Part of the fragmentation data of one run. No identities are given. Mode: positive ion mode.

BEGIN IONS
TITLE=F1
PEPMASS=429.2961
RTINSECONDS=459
95.0845 55
127.0873 94
147.1163 55
149.1374 59
165.0952 64
173.0909 179
253.1940 60
255.2098 74
411.3188 94
412.3261 70
429.2963 999
END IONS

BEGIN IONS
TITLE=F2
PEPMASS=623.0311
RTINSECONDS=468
125.9896 123
134.0592 131
177.1159 112
204.9774 134
212.9140 99
247.9339 155
252.9276 103
267.9378 101
269.9354 128
287.9519 126
289.9427 135
292.9232 141
311.9467 159
331.9522 339
351.9708 160
353.9563 126
373.9673 135
374.9470 112
393.9725 294
413.9770 125
415.9719 176
455.9888 341
457.9861 142
475.9950 308
477.9920 405
540.0040 774
558.0169 315
623.0339 999
END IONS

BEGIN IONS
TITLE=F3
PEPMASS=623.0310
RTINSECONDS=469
134.0592 145
167.9983 103
186.9618 84
287.9477 119
288.9326 98
289.9423 134
290.9354 87
311.9535 86
330.0178 85
331.9533 112
333.9499 143
351.9575 146
352.9460 93
357.2760 95
373.9682 134
374.0263 99
393.9668 357
413.9765 257
415.9699 171
435.9730 85
455.9866 236
475.9915 265
477.9884 232
538.0143 85
540.0059 552
558.0150 367
621.5007 108
623.0333 999
END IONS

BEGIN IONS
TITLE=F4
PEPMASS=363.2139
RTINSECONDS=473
130.0659 42
279.0456 55
361.1624 114
363.2131 999
END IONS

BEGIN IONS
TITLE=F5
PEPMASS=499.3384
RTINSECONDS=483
290.2509 57
382.3525 133
405.2242 58
478.2779 103
481.3221 65
496.4142 85
497.4203 79
497.4840 55
499.3369 999
END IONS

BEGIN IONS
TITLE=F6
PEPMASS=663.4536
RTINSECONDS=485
165.1261 29
179.1450 35
245.2268 93
263.2361 69
279.2327 50
327.1700 34
341.1435 34
343.1606 372
344.1633 68
345.1766 999
346.1797 175
346.2711 40
347.1733 436
348.1741 119
349.1733 88
361.1718 32
362.1763 30
363.1882 285
364.1934 77
365.1851 95
366.1848 37
381.1969 72
383.1996 29
645.4417 97
646.4485 43
647.4391 58
648.4415 42
663.4535 946
END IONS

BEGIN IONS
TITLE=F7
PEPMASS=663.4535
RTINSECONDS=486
137.1314 33
147.1148 27
179.1443 24
245.2282 56
263.2372 75
264.2397 42
279.2329 60
319.1474 27
327.1715 32
341.1426 30
343.1608 286
344.1645 52
345.1772 999
346.1794 114
347.1740 520
348.1769 112
349.1741 112
361.1732 38
363.1890 206
364.1926 46
365.1865 114
366.1883 38
367.1821 42
381.1973 40
645.4443 59
646.4468 34
647.4399 47
663.4532 841
END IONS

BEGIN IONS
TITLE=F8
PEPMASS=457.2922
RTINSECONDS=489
130.0647 83
165.0946 54
369.3293 54
442.3187 31
455.3335 140
457.2928 999
END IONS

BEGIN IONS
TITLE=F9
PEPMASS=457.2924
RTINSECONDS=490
130.0629 78
165.0884 134
215.1779 72
315.1819 67
368.3271 85
369.3352 65
423.3226 63
424.3268 51
455.3255 75
457.2914 999
END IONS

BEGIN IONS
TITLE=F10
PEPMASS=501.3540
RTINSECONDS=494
283.1484 55
499.3543 55
501.3540 999
END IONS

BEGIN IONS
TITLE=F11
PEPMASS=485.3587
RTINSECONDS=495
130.0700 42
217.1214 93
221.1870 41
292.2343 62
297.2749 77
299.2368 92
317.2530 44
359.2768 47
366.1889 73
423.3220 49
466.3821 59
483.3778 86
483.4675 65
485.3573 999
END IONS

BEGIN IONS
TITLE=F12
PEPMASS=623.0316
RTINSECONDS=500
125.0087 135
125.9918 114
165.0909 121
227.9226 108
245.9355 111
247.9330 91
270.0020 109
274.9324 190
287.9462 100
288.9436 119
289.9511 102
290.9299 105
329.9584 136
331.9514 191
351.9586 108
373.9561 127
393.9725 190
413.9751 306
415.9709 124
455.9858 243
475.9930 309
477.9900 343
540.0049 624
541.0070 269
558.0141 133
559.0124 95
605.4277 91
623.0324 999
END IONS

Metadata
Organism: Homo sapiens
Instrument: maXis
Study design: Fecal samples from people with cystic fibrosis were profiled by LC-MS for GNPS analysis.
Sample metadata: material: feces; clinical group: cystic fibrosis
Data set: CF Fecal study
